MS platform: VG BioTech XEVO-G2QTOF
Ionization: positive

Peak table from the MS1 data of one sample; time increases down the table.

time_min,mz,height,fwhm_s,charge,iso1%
10.54,147.932,1.5e2,2,-,-
10.54,284.918,1.2e2,2,-,-
10.54,90.508,3.8e2,2,-,-
10.54,223.985,3.3e2,1,-,-
10.54,224.169,1.7e2,2,-,-
10.55,131.535,2.3e2,2,-,-
10.55,143.956,1.2e2,3,-,-
10.55,101.070,2.3e2,2,-,-
10.55,281.247,1.9e2,2,-,-
10.57,284.272,1.5e2,3,-,-
10.57,113.518,1.1e2,1,-,-
10.57,142.121,1.6e2,6,-,-
10.57,255.211,1.2e2,1,-,-
10.58,101.072,2.0e2,5,-,-
10.58,85.076,1.7e2,3,-,-
10.58,153.127,1.6e2,5,-,-
10.58,110.019,2.0e2,4,-,-
10.58,148.059,1.3e2,4,-,-
10.58,171.152,1.2e2,2,-,-
10.59,163.033,1.3e2,1,-,-
10.59,111.117,1.2e2,3,-,-
10.59,142.988,2.2e2,2,-,-
10.59,188.959,1.8e2,5,-,-
10.59,195.995,1.6e2,3,-,-
10.59,109.522,1.4e2,5,-,-
10.59,199.168,1.9e2,3,-,-
10.60,114.014,1.8e2,6,-,-
10.60,297.241,1.3e2,4,-,-
10.60,355.108,1.2e2,2,-,-
10.62,171.146,1.6e2,3,-,-
10.63,255.236,1.5e2,2,-,-
10.63,284.913,3.7e2,1,-,-
10.63,224.161,3.4e2,3,-,-
10.63,182.964,2.2e2,4,-,-
10.63,173.130,1.6e2,3,-,-
10.63,281.246,1.6e2,3,-,-
10.64,182.960,2.7e2,4,-,-
10.64,160.982,1.4e2,3,-,-
10.64,121.066,1.3e2,1,-,-
10.64,279.230,1.2e2,4,-,-
10.65,147.932,2.1e2,2,-,-
10.65,256.913,1.9e2,2,-,-
10.65,109.519,1.6e2,1,-,-
10.65,149.931,1.6e2,4,-,-
10.65,190.957,1.7e2,8,-,-
10.66,130.159,1.2e2,2,-,-
10.66,142.122,2.1e2,2,-,-
10.66,131.535,1.5e2,3,-,-
10.66,171.148,1.5e2,3,-,-
10.67,147.930,1.6e2,5,-,-
10.67,267.267,3.2e2,2,-,-
10.67,110.019,2.0e2,3,-,-
10.67,284.266,1.4e2,2,-,-
10.67,109.519,1.3e2,1,-,-
10.68,112.518,3.9e2,7,-,-
10.68,188.955,2.1e2,1,-,-
10.68,140.989,1.2e2,1,-,-
10.68,156.986,2.0e2,3,-,-
10.68,281.250,1.8e2,2,-,-
10.68,190.952,1.4e2,3,-,-
10.68,149.021,1.1e2,3,-,-
10.69,223.991,2.9e2,5,-,-
10.69,101.071,2.2e2,2,-,-
10.69,128.104,1.7e2,1,-,-
10.69,182.958,1.6e2,3,-,-
10.69,158.985,1.3e2,4,-,-
10.69,160.987,1.1e2,2,-,-
10.69,279.229,1.3e2,1,-,-
10.70,284.908,3.5e2,2,-,-
10.71,148.060,1.5e2,6,-,-
10.71,281.244,1.4e2,4,-,-
10.71,91.503,2.9e2,8,-,-
10.71,160.980,1.7e2,3,-,-
10.71,85.076,1.3e2,7,-,-
10.71,297.242,1.2e2,1,-,-
10.72,131.533,2.8e2,5,-,-
10.72,195.995,1.2e2,2,-,-
10.72,255.231,2.5e2,3,-,-
10.73,163.038,1.2e2,2,-,-
10.73,256.921,1.1e2,2,-,-
10.73,156.991,3.0e2,7,-,-
10.73,140.995,2.7e2,3,-,-
10.73,182.984,1.1e2,2,-,-
10.74,142.991,1.6e2,5,-,-
10.74,279.230,1.5e2,2,-,-
10.74,99.512,1.2e2,3,-,-
10.74,158.982,1.2e2,2,-,-
10.74,223.988,2.5e2,2,-,-
10.74,185.985,1.4e2,1,-,-
10.74,190.962,1.2e2,2,-,-
10.75,225.171,1.3e2,1,-,-
10.75,132.533,1.3e2,2,-,-
10.75,165.982,1.2e2,2,-,-
10.76,109.522,1.8e2,3,-,-
10.76,149.022,1.2e2,2,-,-
10.80,284.916,2.6e2,3,-,-
10.80,149.931,1.8e2,3,-,-
10.80,101.073,2.7e2,2,-,-
10.80,547.361,1.7e2,3,-,-
10.81,188.959,2.1e2,4,-,-
10.81,241.213,1.2e2,3,-,-
10.81,255.212,1.2e2,3,-,-
10.82,184.988,2.1e2,2,-,-
10.82,163.038,1.9e2,4,-,-
10.82,128.108,2.1e2,5,-,-
10.82,939.557,1.2e2,1,1,65
10.82,85.076,1.2e2,2,-,-
10.82,149.027,1.2e2,2,-,-
10.83,438.380,1.2e2,2,-,-
10.83,275.262,1.1e2,2,-,-
10.83,415.277,1.2e2,2,-,-
10.83,767.497,1.2e2,2,-,-
10.83,363.308,1.1e2,4,-,-
10.84,263.237,3.6e2,6,-,-
10.84,171.148,2.4e2,2,-,-
10.85,299.250,1.4e2,2,-,-
10.85,408.363,1.2e2,3,-,-
10.85,592.389,1.4e2,1,-,-
10.85,321.220,1.3e2,2,-,-
10.85,364.345,1.1e2,2,-,-
10.86,269.246,2.4e2,2,-,-
10.86,284.909,1.8e2,5,-,-
10.86,213.228,1.4e2,2,-,-
10.86,240.155,1.4e2,6,-,-
10.86,182.961,2.7e2,4,-,-
10.86,679.437,1.5e2,3,-,-
10.86,553.423,1.2e2,3,-,-
10.87,223.985,2.1e2,9,-,-
10.87,251.045,1.8e2,3,-,-
10.87,269.282,1.7e2,7,-,-
10.88,280.270,3.0e2,3,-,-
10.88,242.245,1.7e2,2,-,-
10.88,446.122,1.4e2,2,-,-
10.88,591.396,3.2e2,2,-,-
10.88,445.118,2.0e2,3,-,-
10.88,259.206,1.6e2,4,-,-
10.88,702.536,1.2e2,6,-,-
10.89,381.082,3.7e2,4,-,-
10.89,438.378,3.5e2,11,-,-
10.89,333.304,3.0e2,2,-,-
10.89,199.169,2.2e2,3,-,-
10.89,679.444,2.2e2,6,-,-
10.89,811.513,1.5e2,2,-,-
10.89,381.247,1.2e2,3,-,-
10.89,280.234,1.2e2,4,-,-
10.90,241.216,3.1e2,3,-,-
10.90,466.410,2.9e2,3,-,-
10.90,128.105,2.6e2,6,-,-
10.90,227.199,2.2e2,16,-,-
10.90,509.395,2.0e2,6,-,-
10.90,236.141,1.4e2,2,-,-
10.90,110.518,1.1e2,5,-,-
10.90,724.471,1.1e2,3,-,-
10.91,547.363,3.8e2,3,-,-
10.91,89.507,2.0e2,4,-,-
10.91,518.367,2.0e2,5,-,-
10.91,239.145,1.8e2,3,-,-
10.91,504.343,1.7e2,8,-,-
10.91,165.162,1.3e2,7,-,-
10.91,443.332,1.2e2,5,-,-
10.92,465.377,3.7e2,8,-,-
10.92,526.426,3.6e2,7,-,-
10.92,269.254,1.7e2,4,-,-
10.92,269.243,1.7e2,7,-,-
10.92,285.266,1.4e2,8,-,-
10.92,394.346,1.3e2,4,-,-
10.92,415.289,3.9e2,8,-,-
10.92,139.987,2.4e2,7,-,-
10.92,600.415,2.2e2,5,-,-
10.92,570.455,2.0e2,6,-,-
10.92,599.407,1.6e2,5,-,-
10.92,373.250,1.5e2,6,-,-
10.92,399.249,1.5e2,10,-,-
10.92,298.249,1.2e2,8,-,-
10.95,422.386,3.8e2,5,-,-
10.95,411.215,3.2e2,5,-,-
10.95,223.989,2.5e2,11,-,-
10.95,137.132,2.0e2,5,-,-
10.95,615.398,1.9e2,5,-,-
10.95,253.215,1.8e2,10,-,-
10.95,378.329,1.6e2,10,-,-
10.95,381.241,1.5e2,10,-,-
10.95,277.216,1.2e2,17,-,-
10.95,460.328,1.1e2,5,-,-
10.96,151.096,2.0e2,6,-,-
10.96,723.471,1.9e2,9,-,-
10.96,349.180,1.9e2,6,-,-
10.96,171.135,1.7e2,4,-,-
10.96,679.456,1.6e2,3,-,-
10.96,139.109,1.6e2,7,-,-
10.97,421.350,3.3e2,5,-,-
10.97,415.271,3.0e2,14,-,-
10.97,109.100,2.2e2,8,-,-
10.97,483.402,1.6e2,4,-,-
10.98,240.159,3.6e2,10,-,-
10.98,503.346,2.6e2,7,-,-
10.98,279.093,2.3e2,11,-,-
10.98,195.124,2.2e2,7,-,-
10.98,549.186,1.8e2,4,-,-
10.98,316.203,1.4e2,9,-,-
10.98,556.272,1.4e2,6,-,-
10.98,767.497,1.4e2,14,-,-
10.99,268.082,3.2e2,12,-,-
10.99,422.359,2.3e2,5,-,-
10.99,235.140,2.2e2,7,-,-
10.99,528.243,2.0e2,10,-,-
10.99,511.271,1.8e2,12,-,-
10.99,123.117,1.5e2,12,-,-
10.99,247.242,1.4e2,8,-,-
10.99,136.061,1.3e2,7,-,-
11.00,715.195,1.5e2,8,-,-
11.00,95.085,1.4e2,15,-,-
11.00,311.294,1.4e2,9,-,-
11.00,200.167,1.3e2,8,-,-
11.00,382.245,1.2e2,9,-,-
11.01,293.212,2.6e2,5,-,-
11.01,614.487,2.4e2,10,-,-
11.01,335.203,1.8e2,10,-,-
11.01,723.462,1.5e2,8,-,-
11.01,125.096,1.4e2,9,-,-
11.01,211.204,1.1e2,3,-,-
11.03,187.126,3.7e2,20,-,-
11.03,170.095,2.3e2,21,-,-
11.03,525.224,2.1e2,8,-,-
11.03,599.417,2.1e2,10,-,-
11.03,353.206,1.7e2,6,-,-
11.03,289.182,1.6e2,5,-,-
11.03,790.590,1.5e2,10,-,-
11.04,182.988,2.2e2,14,-,-
11.04,207.154,2.2e2,8,-,-
11.04,563.190,2.0e2,4,-,-
11.04,185.115,1.4e2,6,-,-
11.04,279.162,1.3e2,8,-,-
11.05,525.238,1.9e2,8,-,-
11.05,102.073,1.8e2,24,-,-
11.05,106.905,1.2e2,12,-,-
11.05,141.956,1.2e2,9,-,-
11.08,295.225,2.8e2,14,-,-
11.08,335.194,1.8e2,5,-,-
11.08,184.985,1.7e2,6,-,-
11.08,565.141,1.5e2,18,-,-
11.10,391.285,3.0e2,12,-,-
11.10,198.151,2.1e2,8,-,-
11.10,233.075,1.5e2,6,-,-
11.10,239.151,1.4e2,5,-,-
11.10,212.125,1.2e2,7,-,-
11.11,100.077,2.5e2,4,-,-
11.11,245.113,2.5e2,5,-,-
11.11,377.323,1.2e2,5,-,-
11.12,100.075,3.5e2,5,-,-
11.12,207.158,3.5e2,25,-,-
11.12,235.179,3.3e2,5,-,-
11.12,611.312,3.2e2,6,-,-
11.12,136.020,3.1e2,17,-,-
11.12,577.206,1.5e2,7,-,-
11.12,236.186,1.2e2,6,-,-
11.13,114.089,1.5e2,14,-,-
11.13,277.099,1.3e2,7,-,-
11.14,236.147,1.9e2,5,-,-
11.14,110.017,1.9e2,4,-,-
11.14,391.277,1.7e2,6,-,-
11.15,354.406,3.2e2,6,-,-
11.16,142.096,3.9e2,8,-,-
11.16,202.176,3.6e2,8,-,-
11.16,427.373,1.5e2,4,-,-
11.16,151.094,1.4e2,8,-,-
11.16,170.091,1.1e2,5,-,-
11.17,236.138,2.2e2,14,-,-
11.17,811.411,1.4e2,6,-,-
11.17,309.216,1.2e2,6,-,-
11.17,125.094,1.1e2,5,-,-
11.18,781.512,1.6e2,6,-,-
11.19,198.148,3.3e2,10,-,-
11.19,236.143,2.8e2,7,-,-
11.19,279.096,2.3e2,13,-,-
11.19,207.164,2.0e2,7,-,-
11.19,693.459,1.8e2,6,-,-
11.19,100.071,1.5e2,5,-,-
11.19,130.122,1.5e2,8,-,-
11.19,353.200,1.3e2,5,-,-
11.22,112.087,3.8e2,11,-,-
11.22,254.153,3.6e2,12,-,-
11.22,283.261,2.8e2,8,-,-
11.22,391.287,1.7e2,8,-,-
11.22,139.110,1.4e2,7,-,-
11.22,111.518,1.3e2,5,-,-
11.23,251.187,2.9e2,6,-,-
11.23,181.125,2.2e2,11,-,-
11.23,413.176,1.8e2,3,-,-
11.23,565.131,1.3e2,7,-,-
11.23,369.201,1.3e2,4,-,-
11.23,59.061,1.2e2,7,-,-
11.24,270.276,3.0e2,8,-,-
11.24,503.332,1.3e2,11,-,-
11.25,153.135,3.1e2,9,-,-
11.25,565.154,2.4e2,6,-,-
11.25,293.205,1.8e2,5,-,-
11.25,212.127,1.5e2,3,-,-
11.26,282.220,1.6e2,5,-,-
11.26,429.291,1.3e2,7,-,-
11.26,140.108,1.3e2,13,-,-
11.27,112.019,2.2e2,5,-,-
11.28,236.963,2.4e2,4,-,-
11.28,399.200,1.7e2,5,-,-
11.30,153.131,1.8e2,8,-,-
11.30,293.211,1.5e2,8,-,-
11.32,236.960,2.5e2,14,-,-
11.32,365.174,2.1e2,8,-,-
11.32,649.124,1.7e2,5,-,-
11.32,279.227,1.6e2,7,-,-
11.32,427.372,1.5e2,8,-,-
11.32,381.157,1.4e2,5,-,-
11.33,367.192,3.4e2,6,-,-
11.33,383.183,2.2e2,6,-,-
11.33,233.080,2.0e2,8,-,-
11.33,369.201,1.5e2,6,-,-
11.36,234.963,2.5e2,8,-,-
11.36,353.214,1.9e2,10,-,-
11.36,143.128,1.8e2,16,-,-
11.36,610.196,1.5e2,3,-,-
11.36,112.081,1.4e2,6,-,-
11.36,381.165,1.4e2,6,-,-
11.37,158.115,3.2e2,12,-,-
11.37,335.206,2.2e2,6,-,-
11.38,236.142,2.8e2,5,-,-
11.38,354.415,2.1e2,15,-,-
11.38,198.150,1.7e2,12,-,-
11.38,277.102,1.4e2,9,-,-
11.38,611.182,1.3e2,7,-,-
11.38,610.171,1.1e2,8,-,-
11.39,335.194,2.8e2,8,-,-
11.39,170.092,2.3e2,10,-,-
11.39,365.169,2.2e2,8,-,-
11.39,363.166,1.7e2,5,-,-
11.39,353.200,1.6e2,6,-,-
11.39,415.197,1.6e2,6,-,-
11.40,240.159,3.9e2,6,-,-
11.40,606.291,3.6e2,4,-,-
11.40,351.190,3.3e2,7,-,-
11.40,129.109,2.2e2,3,-,-
11.40,334.049,1.7e2,8,-,-
11.41,202.176,2.7e2,8,-,-
11.41,184.988,2.6e2,15,-,-
11.41,142.099,2.3e2,17,-,-
11.41,632.118,1.9e2,7,-,-
11.41,394.302,1.2e2,6,-,-
11.42,565.148,3.5e2,14,-,-
11.42,289.135,3.5e2,6,-,-
11.42,226.176,3.5e2,12,-,-
11.42,335.199,3.4e2,4,-,-
11.42,234.966,2.7e2,3,-,-
11.42,633.119,1.4e2,11,-,-
11.43,525.231,1.8e2,9,-,-
11.43,384.348,1.5e2,6,-,-
11.43,353.206,1.4e2,12,-,-
11.44,70.065,1.6e2,8,-,-
11.45,254.153,4.0e2,7,-,-
11.45,233.077,2.2e2,15,-,-
11.45,236.148,1.7e2,14,-,-
11.45,363.147,1.6e2,6,-,-
11.45,413.167,1.1e2,9,-,-
11.46,289.147,2.5e2,8,-,-
11.46,631.109,1.9e2,11,-,-
11.46,367.200,1.8e2,6,-,-
11.46,279.091,1.7e2,3,-,-
11.46,125.086,1.1e2,7,-,-
11.49,523.851,3.8e2,6,-,-
11.49,986.632,3.4e2,11,1,41
11.49,167.034,3.1e2,6,-,-
11.49,354.411,2.8e2,8,-,-
11.49,556.330,2.5e2,10,2,94
11.49,187.126,2.3e2,14,-,-
11.49,115.086,1.3e2,6,-,-
11.50,501.839,3.2e2,11,2,69
11.50,899.597,2.9e2,8,-,-
11.50,855.572,2.6e2,6,-,-
11.50,100.076,2.6e2,5,-,-
11.50,986.660,2.3e2,6,-,-
11.50,468.278,2.1e2,13,2,47
11.50,108.902,1.1e2,9,-,-
11.52,226.181,3.9e2,6,-,-
11.52,335.195,3.6e2,7,-,-
11.52,534.310,3.5e2,10,-,-
11.52,788.601,2.1e2,6,-,-
11.52,422.296,1.9e2,9,-,-
11.52,409.268,1.9e2,5,-,-
11.55,656.544,4.0e2,7,-,-
11.55,491.286,1.9e2,11,-,-
11.55,723.506,1.5e2,6,-,-
11.55,481.326,1.3e2,13,-,-
11.55,569.482,1.3e2,6,-,-
11.55,210.148,1.2e2,6,-,-
11.56,656.529,3.5e2,8,1,42
11.56,524.453,3.4e2,5,-,-
11.56,236.964,2.2e2,17,-,-
11.56,225.159,1.8e2,8,-,-
11.57,678.478,3.6e2,6,-,-
11.57,354.401,2.2e2,11,-,-
11.57,251.187,1.6e2,8,-,-
11.59,512.308,3.9e2,5,-,-
